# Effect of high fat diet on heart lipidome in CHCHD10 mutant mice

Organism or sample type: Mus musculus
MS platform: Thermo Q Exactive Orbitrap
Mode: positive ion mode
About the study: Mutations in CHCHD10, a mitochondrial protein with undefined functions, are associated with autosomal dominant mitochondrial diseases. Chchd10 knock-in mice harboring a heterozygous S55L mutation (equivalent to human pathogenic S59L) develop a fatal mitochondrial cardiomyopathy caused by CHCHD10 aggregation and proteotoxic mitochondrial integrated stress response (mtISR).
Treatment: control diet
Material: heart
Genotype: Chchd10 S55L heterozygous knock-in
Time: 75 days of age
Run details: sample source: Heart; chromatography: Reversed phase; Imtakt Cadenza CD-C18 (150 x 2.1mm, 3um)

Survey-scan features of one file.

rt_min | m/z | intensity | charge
7.30 | 376.3183 | 2.8e5 | -
7.32 | 472.3993 | 7.3e5 | 1
7.32 | 916.6561 | 2.4e5 | 1
7.34 | 327.3003 | 4.0e5 | 1
7.34 | 480.4045 | 4.0e5 | 1
7.34 | 587.3486 | 3.9e5 | 1
7.34 | 326.3777 | 2.7e5 | 1
7.34 | 565.3668 | 2.5e5 | 1
7.41 | 354.3360 | 8.7e5 | 1
7.42 | 872.6287 | 8.0e5 | -
7.42 | 498.4144 | 4.7e5 | 1
7.42 | 555.1765 | 3.5e5 | -
7.42 | 537.3334 | 3.0e5 | -
7.42 | 751.5351 | 2.6e5 | -
7.44 | 631.3287 | 1.7e6 | -
7.44 | 608.3915 | 5.6e5 | 1
7.44 | 371.1003 | 5.3e5 | -
7.44 | 355.0690 | 3.5e5 | -
7.44 | 682.3277 | 3.4e5 | -
7.46 | 551.3296 | 8.1e5 | -
7.46 | 549.3603 | 7.3e5 | -
7.46 | 615.3428 | 6.7e5 | -
7.48 | 808.0321 | 2.8e6 | 2
7.48 | 622.4077 | 1.6e6 | 1
7.48 | 1155.6945 | 8.9e5 | -
7.48 | 554.1755 | 7.5e5 | -
7.48 | 550.8272 | 6.3e5 | -
7.48 | 582.4217 | 5.2e5 | -
7.48 | 655.4396 | 2.7e5 | -
7.50 | 1085.6877 | 3.7e6 | 1
7.50 | 1070.2155 | 2.9e6 | -
7.50 | 506.3588 | 2.6e6 | 1
7.50 | 543.3419 | 1.1e6 | 2
7.50 | 1074.6923 | 1.0e6 | 2
7.50 | 805.5265 | 9.4e5 | -
7.50 | 1112.7039 | 8.0e5 | -
7.50 | 1059.7220 | 6.7e5 | -
7.50 | 552.3276 | 6.7e5 | -
7.50 | 1100.6430 | 6.2e5 | -
7.50 | 687.2781 | 6.2e5 | -
7.50 | 554.3358 | 5.6e5 | -
7.50 | 805.0257 | 5.4e5 | -
7.50 | 561.8159 | 3.7e5 | -
7.50 | 427.3890 | 2.8e5 | -
7.52 | 482.3238 | 2.1e6 | 1
7.52 | 608.3231 | 1.1e6 | 1
7.52 | 374.3619 | 9.1e5 | -
7.52 | 781.0571 | 5.8e5 | -
7.52 | 850.5219 | 5.8e5 | -
7.52 | 341.3043 | 5.6e5 | -
7.52 | 786.5982 | 5.5e5 | -
7.52 | 487.2778 | 3.0e5 | -
7.54 | 614.3396 | 2.3e6 | -
7.54 | 1154.6915 | 1.5e6 | -
7.54 | 1073.7481 | 1.1e6 | 1
7.54 | 679.4757 | 9.7e5 | 1
7.54 | 626.2955 | 5.2e5 | -
7.54 | 630.3069 | 5.0e5 | -
7.56 | 828.6024 | 1.6e6 | 1
7.56 | 666.3095 | 6.4e5 | 1
7.56 | 565.3281 | 6.2e5 | -
7.56 | 632.3334 | 5.0e5 | -
7.56 | 604.3088 | 4.7e5 | -
7.56 | 497.3433 | 3.5e5 | -
7.58 | 572.3673 | 1.2e6 | 1
7.58 | 584.4734 | 3.8e5 | -
7.58 | 733.4366 | 3.0e5 | -
7.58 | 526.4287 | 2.6e5 | -
7.60 | 588.3418 | 5.0e5 | -
7.60 | 647.3016 | 3.5e5 | -
7.60 | 758.5606 | 2.9e5 | -
7.60 | 678.4699 | 2.4e5 | -
7.64 | 810.0780 | 4.7e5 | -
7.64 | 714.5342 | 2.8e5 | 1
7.66 | 784.5764 | 2.7e6 | 1
7.68 | 300.2891 | 7.6e5 | 1
7.72 | 694.4638 | 7.2e5 | 1
7.72 | 563.3484 | 5.8e5 | 1
7.72 | 541.3659 | 3.9e5 | 1
7.74 | 376.3178 | 2.6e6 | -
7.74 | 393.2967 | 4.1e5 | -
7.74 | 420.3314 | 3.4e5 | -
7.74 | 397.3671 | 3.1e5 | -
7.76 | 395.3628 | 5.0e5 | 1
7.78 | 399.3936 | 1.3e6 | 1
7.78 | 611.2651 | 4.2e5 | -
7.78 | 510.3546 | 3.1e5 | 1
7.78 | 760.5822 | 2.7e5 | 1
7.80 | 740.5502 | 4.9e6 | 1
7.80 | 392.2918 | 1.1e6 | -
7.80 | 1005.6854 | 5.9e5 | 1
7.80 | 1001.5888 | 5.7e5 | 1
7.80 | 786.5999 | 5.3e5 | 1
7.80 | 398.3731 | 4.2e5 | 1
7.80 | 670.5099 | 4.1e5 | 1
7.80 | 594.2746 | 4.1e5 | -
7.80 | 650.4380 | 4.0e5 | 1
7.80 | 380.3514 | 3.8e5 | 1
7.80 | 788.6132 | 3.2e5 | 1
7.80 | 1049.6495 | 2.8e5 | 1
